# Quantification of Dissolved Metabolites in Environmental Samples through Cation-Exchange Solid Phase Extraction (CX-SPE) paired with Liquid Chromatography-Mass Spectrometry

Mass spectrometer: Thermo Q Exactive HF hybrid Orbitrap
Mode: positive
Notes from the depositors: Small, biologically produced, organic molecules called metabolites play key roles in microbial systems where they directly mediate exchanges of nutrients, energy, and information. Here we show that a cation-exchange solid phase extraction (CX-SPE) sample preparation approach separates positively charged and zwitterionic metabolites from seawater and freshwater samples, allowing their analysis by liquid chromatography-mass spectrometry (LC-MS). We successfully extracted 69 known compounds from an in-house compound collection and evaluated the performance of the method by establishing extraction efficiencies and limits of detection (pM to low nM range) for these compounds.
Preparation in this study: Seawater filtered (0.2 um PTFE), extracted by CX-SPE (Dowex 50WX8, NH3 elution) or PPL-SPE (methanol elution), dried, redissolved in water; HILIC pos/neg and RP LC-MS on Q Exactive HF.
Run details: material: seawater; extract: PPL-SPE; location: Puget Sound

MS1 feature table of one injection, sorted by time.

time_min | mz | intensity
3.85 | 386.181 | 1.8e4
3.87 | 158.190 | 4.8e4
3.87 | 119.086 | 2.3e4
3.87 | 61.048 | 2.2e4
3.87 | 278.138 | 1.9e4
3.88 | 313.996 | 5.4e4
3.88 | 288.290 | 4.9e4
3.88 | 416.214 | 3.7e4
3.88 | 126.077 | 3.2e4
3.88 | 163.123 | 3.2e4
3.88 | 168.113 | 3.1e4
3.88 | 144.081 | 3.0e4
3.88 | 141.066 | 3.0e4
3.88 | 137.082 | 2.8e4
3.88 | 207.124 | 2.7e4
3.88 | 240.123 | 2.5e4
3.88 | 227.183 | 2.3e4
3.88 | 247.165 | 2.1e4
3.90 | 112.062 | 6.7e4
3.90 | 96.056 | 6.0e4
3.90 | 106.065 | 3.2e4
3.90 | 475.297 | 3.1e4
3.90 | 134.097 | 2.5e4
3.90 | 391.189 | 2.2e4
3.90 | 236.128 | 2.0e4
3.91 | 382.130 | 1.8e5
3.91 | 110.060 | 1.4e5
3.91 | 110.097 | 1.3e5
3.91 | 132.102 | 7.0e4
3.91 | 173.092 | 4.8e4
3.91 | 214.180 | 4.5e4
3.91 | 244.264 | 3.7e4
3.91 | 156.138 | 2.9e4
3.91 | 209.129 | 2.8e4
3.91 | 219.113 | 2.4e4
3.91 | 204.124 | 2.4e4
3.91 | 188.128 | 2.4e4
3.91 | 313.142 | 2.3e4
3.91 | 61.061 | 2.1e4
3.91 | 210.149 | 1.9e4
